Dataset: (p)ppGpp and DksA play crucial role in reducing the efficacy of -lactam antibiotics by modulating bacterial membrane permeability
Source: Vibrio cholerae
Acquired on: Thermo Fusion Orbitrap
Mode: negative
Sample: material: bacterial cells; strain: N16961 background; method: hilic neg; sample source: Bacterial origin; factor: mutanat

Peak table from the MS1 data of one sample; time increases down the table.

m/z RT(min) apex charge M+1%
163.0399 18.82 7.2e3 - -
173.1182 18.82 6.0e3 - -
310.9345 18.85 2.4e4 - -
157.0506 18.85 5.1e3 - -
346.9283 18.85 4.9e3 - -
372.8126 18.85 4.8e3 - -
115.0399 18.88 4.5e4 - -
124.0402 18.88 1.4e4 - -
131.0712 18.88 1.2e4 - -
524.7717 18.88 5.0e3 - -
87.0086 18.91 1.6e4 - -
128.9594 18.91 5.5e3 - -
376.9636 18.91 4.9e3 - -
116.9723 18.94 5.1e4 - -
129.0556 18.94 3.9e4 - -
127.0011 18.97 3.4e4 - -
184.9943 18.97 5.8e3 - -
336.9713 18.97 5.3e3 - -
157.0869 19.00 3.8e4 - -
180.0877 19.00 7.6e3 - -
132.0202 19.00 4.8e3 - -
98.9667 19.03 5.0e4 - -
75.0086 19.05 5.1e4 - -
145.0869 19.05 1.1e4 - -
151.0512 19.05 6.6e3 - -
164.0352 19.05 5.9e3 - -
101.0242 19.08 5.9e4 - -
131.0348 19.08 6.8e3 - -
134.0471 19.11 3.7e4 - -
143.0712 19.14 3.8e4 - -
98.0246 19.14 3.3e4 - -
155.0461 19.14 5.7e3 - -
670.8378 19.14 4.8e3 - -
91.0035 19.20 1.2e4 - -
214.9495 19.23 4.8e3 - -
270.2077 19.26 4.9e3 - -
116.9723 19.29 5.1e4 - -
75.0086 19.29 4.2e4 - -
102.0195 19.29 1.1e4 - -
171.8742 19.29 8.5e3 - -
227.9829 19.29 5.2e3 - -
492.8556 19.29 5.0e3 - -
558.8924 19.29 4.7e3 - -
167.0713 19.29 4.7e3 - -
101.0242 19.32 4.8e4 - -
113.0355 19.32 9.9e3 - -
100.0038 19.32 9.2e3 - -
202.9604 19.32 7.3e3 - -
96.0089 19.32 7.0e3 - -
212.9893 19.35 9.4e3 - -
265.1481 19.38 5.1e4 1 16
158.9117 19.38 3.1e4 - -
160.9113 19.38 2.8e4 - -
167.9832 19.38 1.5e4 - -
338.8935 19.38 5.9e3 - -
112.0402 19.38 5.6e3 - -
173.9574 19.38 4.7e3 - -
169.8771 19.41 2.0e4 - -
309.1746 19.41 1.1e4 - -
95.0249 19.41 1.1e4 - -
99.0086 19.41 9.1e3 - -
353.2006 19.41 8.0e3 - -
228.0083 19.41 7.9e3 - -
395.1303 19.41 7.2e3 - -
421.2269 19.41 6.5e3 - -
156.0050 19.41 5.4e3 - -
409.1459 19.44 1.8e4 - -
297.2437 19.44 1.7e4 - -
264.9609 19.44 1.4e4 - -
136.9910 19.44 7.1e3 - -
99.0198 19.44 5.9e3 - -
121.0405 19.44 5.5e3 - -
120.9276 19.44 4.9e3 - -
115.0399 19.47 3.4e4 - -
293.1796 19.47 3.3e4 - -
241.2174 19.47 3.3e4 - -
267.2331 19.47 1.7e4 - -
423.1617 19.47 1.4e4 - -
84.0089 19.47 1.3e4 - -
323.1689 19.47 9.9e3 - -
271.2281 19.47 9.9e3 - -
399.1171 19.47 7.2e3 - -
269.2488 19.50 4.8e4 1 16
167.8775 19.50 2.0e4 - -
125.0355 19.50 1.2e4 - -
168.9805 19.50 1.1e4 - -
299.2593 19.50 1.1e4 - -
97.0406 19.50 1.0e4 - -
152.0464 19.50 6.6e3 - -
127.0512 19.50 5.2e3 - -
324.9821 19.50 4.7e3 - -
220.9710 19.53 3.6e4 - -
232.9791 19.53 6.6e3 - -
82.0296 19.53 6.1e3 - -
309.2802 19.53 5.5e3 - -
83.0249 19.56 4.9e4 - -
89.0242 19.56 4.7e4 - -
172.9578 19.56 3.5e4 - -
234.1501 19.56 3.3e4 - -
352.2132 19.56 2.9e4 1 31
328.1687 19.56 2.3e4 1 21
164.0716 19.56 9.6e3 - -
136.0515 19.56 8.2e3 - -
119.0249 19.56 8.0e3 - -
235.1216 19.56 7.6e3 - -
105.0456 19.56 4.7e3 - -
109.0406 19.59 2.8e4 - -
92.0252 19.59 1.3e4 - -
228.0045 19.59 1.2e4 - -
337.3115 19.59 9.8e3 - -
221.1548 19.59 8.6e3 - -
123.0562 19.59 8.3e3 - -
107.0249 19.59 7.3e3 - -
122.0358 19.59 7.0e3 - -
108.0201 19.59 6.9e3 - -
662.7670 19.59 5.3e3 - -
426.8776 19.59 5.3e3 - -
292.1920 19.59 5.3e3 - -
116.9723 19.62 4.5e4 - -
224.1657 19.62 2.5e4 - -
118.0409 19.62 1.5e4 - -
157.0519 19.62 1.0e4 - -
171.0676 19.62 8.7e3 - -
134.0358 19.62 8.3e3 - -
178.0621 19.62 7.8e3 - -
114.9361 19.62 6.1e3 - -
239.0598 19.62 5.2e3 - -
106.0409 19.65 3.8e4 - -
91.0300 19.65 2.5e4 - -
467.2441 19.65 2.2e4 - -
222.9681 19.65 1.5e4 - -
311.2959 19.65 1.1e4 - -
172.0628 19.65 9.0e3 - -
206.1551 19.65 8.0e3 - -
148.0515 19.65 6.3e3 - -
208.9944 19.65 4.8e3 - -
123.9019 19.67 2.0e4 - -
380.8894 19.67 1.0e4 - -
132.0566 19.67 9.4e3 - -
414.3593 19.67 9.1e3 - -
240.9164 19.67 8.3e3 - -
120.0565 19.67 8.1e3 - -
130.0409 19.67 7.3e3 - -
468.7922 19.67 7.1e3 - -
194.9058 19.67 5.8e3 - -
394.9051 19.67 5.5e3 - -
374.9855 19.67 5.1e3 - -
139.0511 19.67 4.7e3 - -
406.9496 19.70 1.2e4 - -
164.0208 19.70 8.8e3 - -
362.9380 19.70 8.2e3 - -
409.3115 19.70 7.7e3 - -
360.9440 19.70 7.3e3 - -
125.8989 19.70 6.9e3 - -
460.9153 19.70 6.9e3 - -
344.9313 19.70 6.5e3 - -
416.8479 19.70 6.1e3 - -
440.9105 19.70 6.0e3 - -
442.9075 19.70 5.9e3 - -
144.0566 19.70 5.7e3 - -
420.9653 19.70 5.5e3 - -
404.9525 19.70 4.9e3 - -
396.9020 19.70 4.8e3 - -
171.0675 19.73 7.2e3 - -
448.8469 19.73 6.8e3 - -
225.1861 19.73 5.2e3 - -
134.8945 19.76 5.9e4 - -
459.3272 19.76 1.9e4 1 33
436.8707 19.76 7.6e3 - -
154.9472 19.76 7.2e3 - -
519.3482 19.76 6.2e3 - -
238.9108 19.76 5.7e3 - -
89.0242 19.79 3.4e4 - -
272.8562 19.79 2.1e4 - -
125.9001 19.79 9.5e3 - -
244.9612 19.79 9.3e3 - -
492.8554 19.79 5.7e3 - -
534.8482 19.79 4.8e3 - -
352.8677 19.79 4.8e3 - -
179.0381 19.82 3.5e4 - -
296.8825 19.82 2.3e4 - -
370.8334 19.82 2.1e4 - -
196.9943 19.82 1.5e4 - -
522.7794 19.82 7.0e3 - -
414.8505 19.82 6.9e3 - -
412.8258 19.82 5.2e3 - -
108.0214 19.82 4.9e3 - -
238.9168 19.82 4.8e3 - -
530.7925 19.82 4.7e3 - -
408.8284 19.85 1.1e4 - -
492.8369 19.85 7.8e3 - -
604.7254 19.85 5.3e3 - -
372.8313 19.85 4.9e3 - -
416.8413 19.88 7.5e3 - -
380.2250 19.88 7.4e3 - -
588.7513 19.88 7.2e3 - -
378.2280 19.91 2.0e4 - -
370.8150 19.91 1.6e4 - -
184.9943 19.91 5.2e3 - -
280.9380 19.91 5.0e3 - -
514.8186 19.91 4.9e3 - -
394.8595 19.94 1.2e4 - -
180.8400 19.94 7.1e3 - -
189.0894 19.94 6.1e3 - -
123.0279 19.94 5.3e3 - -
215.0328 19.94 4.8e3 - -
116.9723 19.97 5.4e4 - -
424.8023 19.97 1.1e4 - -
135.8946 19.97 9.7e3 - -
410.8262 19.97 6.7e3 - -
432.8154 20.00 9.7e3 - -
298.8806 20.00 5.6e3 - -
160.9493 20.03 2.2e4 - -
350.8697 20.03 1.6e4 - -
410.7687 20.03 8.7e3 - -
460.7972 20.03 6.4e3 - -
227.9829 20.03 6.2e3 - -
396.8388 20.03 5.7e3 - -
318.9218 20.03 5.5e3 - -
318.8644 20.06 1.3e4 - -
372.8127 20.06 1.0e4 - -
392.7971 20.06 9.1e3 - -
524.7714 20.06 6.9e3 - -
604.7827 20.06 5.7e3 - -
252.8926 20.09 3.6e4 - -
310.8513 20.09 1.7e4 - -
312.8488 20.09 1.1e4 - -
526.7689 20.09 8.5e3 - -
490.7742 20.09 7.9e3 - -
336.8366 20.09 6.6e3 - -
336.8880 20.09 5.5e3 - -
270.8588 20.12 4.4e4 - -
354.8412 20.12 6.2e3 - -
256.8821 20.18 9.4e3 - -
254.8907 20.18 8.6e3 - -
262.9553 20.18 5.2e3 - -
466.8129 20.21 1.6e4 - -
506.7481 20.21 8.1e3 - -
506.8054 20.21 6.5e3 - -
214.8714 20.21 5.6e3 - -
452.8182 20.21 5.6e3 - -
99.0086 20.21 5.0e3 - -
94.9804 20.24 2.1e4 - -
236.9186 20.24 2.1e4 - -
212.8741 20.24 1.7e4 - -
408.7710 20.24 1.3e4 - -
566.7877 20.24 7.3e3 - -
394.7946 20.24 5.5e3 - -
136.8916 20.27 2.4e4 - -
142.9960 20.27 9.4e3 - -
143.0210 20.27 5.3e3 - -
580.6808 20.27 5.1e3 - -
360.3122 20.29 4.8e4 1 25
326.8252 20.29 2.3e4 - -
328.8229 20.29 1.2e4 - -
346.2964 20.29 1.1e4 - -
418.7814 20.29 7.8e3 - -
540.7457 20.29 7.1e3 - -
336.8177 20.29 6.9e3 - -
236.8613 20.32 3.8e4 - -
228.8481 20.32 3.3e4 - -
334.8384 20.32 2.0e4 - -
159.9652 20.32 1.8e4 - -
220.8873 20.32 1.4e4 - -
116.9594 20.32 1.4e4 - -
238.8594 20.32 1.1e4 - -
542.7430 20.32 7.6e3 - -
484.7585 20.32 5.9e3 - -
136.9414 20.32 5.3e3 - -
387.2755 20.32 5.2e3 - -
508.7456 20.35 9.4e3 - -
264.8429 20.35 9.3e3 - -
566.7042 20.35 8.3e3 - -
158.9700 20.38 5.0e4 - -
444.7659 20.38 1.4e4 - -
492.7716 20.38 6.4e3 - -
202.9605 20.38 6.2e3 - -
544.7222 20.38 5.8e3 - -
434.7553 20.41 5.9e3 - -
74.9617 20.41 5.8e3 - -
160.9682 20.41 5.1e3 - -
442.8258 20.44 7.1e3 - -
159.9922 20.44 6.4e3 - -
434.7947 20.44 5.6e3 - -
426.7936 20.47 9.6e3 - -
582.6781 20.47 6.7e3 - -
80.9166 20.47 6.4e3 - -
98.9667 20.50 5.3e4 - -
310.7939 20.50 1.6e4 - -
466.7295 20.50 6.8e3 - -
458.7998 20.50 6.1e3 - -
328.8174 20.53 1.6e4 - -
428.7916 20.53 9.9e3 - -
468.7271 20.53 7.3e3 - -
97.0405 20.53 5.1e3 - -
312.8436 20.53 5.1e3 - -
114.9801 20.56 5.5e4 - -
346.7706 20.56 1.2e4 - -
458.7165 20.56 7.3e3 - -
196.9834 20.56 6.6e3 - -
446.7634 20.56 6.5e3 - -
368.7526 20.56 5.1e3 - -
116.9782 20.56 4.9e3 - -
384.7265 20.59 6.9e3 - -
344.9314 20.59 4.7e3 - -
272.8381 20.62 1.9e4 - -
400.7578 20.62 1.3e4 - -
386.7814 20.62 7.9e3 - -
482.7610 20.62 7.8e3 - -
482.7036 20.62 7.4e3 - -
118.9181 20.62 6.1e3 - -
556.6935 20.62 4.8e3 - -
311.2959 20.62 4.8e3 - -
90.9357 20.65 1.9e4 - -
274.8355 20.65 9.1e3 - -
484.7011 20.65 8.1e3 - -
542.6599 20.65 6.6e3 - -
446.7452 20.65 6.2e3 - -
372.7943 20.65 5.4e3 - -
94.9249 20.68 2.6e4 - -
330.8147 20.68 1.3e4 - -
384.7839 20.68 9.0e3 - -
444.8233 20.68 5.5e3 - -
378.7110 20.71 8.3e3 - -
444.7478 20.71 6.1e3 - -
134.9255 20.74 3.8e4 - -
442.7684 20.74 1.5e4 - -
402.7496 20.74 7.2e3 - -
346.7887 20.77 2.3e4 - -
348.7679 20.77 1.0e4 - -
312.7915 20.77 9.0e3 - -
436.7526 20.77 7.1e3 - -
542.7252 20.77 5.4e3 - -
113.0606 20.77 5.1e3 - -
134.8945 20.80 5.8e4 - -
169.8770 20.80 9.9e3 - -
288.8041 20.80 9.3e3 - -
294.8199 20.80 8.9e3 - -
518.6984 20.80 8.8e3 - -
154.0369 20.80 5.0e3 - -
200.1737 20.80 4.7e3 - -
286.8068 20.82 1.2e4 - -
92.9327 20.82 8.0e3 - -
460.7140 20.82 7.7e3 - -
344.7913 20.85 2.4e4 - -
136.9225 20.85 1.4e4 - -
520.6958 20.85 5.3e3 - -
332.8123 20.85 5.2e3 - -
452.6436 20.85 5.1e3 - -
474.6905 20.85 5.0e3 - -
248.8114 20.88 3.0e4 - -
502.7244 20.88 7.1e3 - -
520.6778 20.88 6.5e3 - -
498.7350 20.88 6.3e3 - -
476.6882 20.88 5.7e3 - -
564.7069 20.88 5.5e3 - -
246.8142 20.91 4.0e4 - -
230.8403 20.91 2.0e4 - -
161.9445 20.91 1.6e4 - -
386.7242 20.91 9.4e3 - -
558.6338 20.91 8.7e3 - -
460.6566 20.91 6.4e3 - -
458.6591 20.91 5.9e3 - -
558.6909 20.91 4.8e3 - -
230.8453 20.94 1.2e4 - -
404.7469 20.94 1.1e4 - -
212.9574 20.94 8.6e3 - -
398.7315 20.94 5.6e3 - -
534.6464 20.94 5.6e3 - -
498.6306 20.94 5.0e3 - -
402.7559 20.97 1.2e4 - -
582.6781 20.97 5.6e3 - -
518.6808 20.97 5.0e3 - -
420.7213 21.00 1.5e4 - -
108.0215 21.00 6.8e3 - -
302.7808 21.03 1.7e4 - -
308.7675 21.03 6.8e3 - -
100.9644 21.03 6.3e3 - -
480.6771 21.03 6.1e3 - -
406.7447 21.03 5.6e3 - -
304.7729 21.06 1.3e4 - -
117.9546 21.06 9.6e3 - -
422.7187 21.06 9.1e3 - -
360.7394 21.06 5.0e3 - -
232.8374 21.09 1.4e4 - -
418.7240 21.09 1.2e4 - -
320.8042 21.09 7.9e3 - -
169.8767 21.09 7.9e3 - -
348.7863 21.09 7.9e3 - -
362.7367 21.09 5.6e3 - -
134.8659 21.12 4.8e3 - -
518.6153 21.12 4.8e3 - -
306.7702 21.15 1.4e4 - -
250.8091 21.15 8.1e3 - -
172.0628 21.15 5.3e3 - -
304.7782 21.18 1.4e4 - -
143.9154 21.18 7.1e3 - -
534.6459 21.18 6.2e3 - -
496.6334 21.18 5.7e3 - -
298.1565 21.18 5.4e3 - -
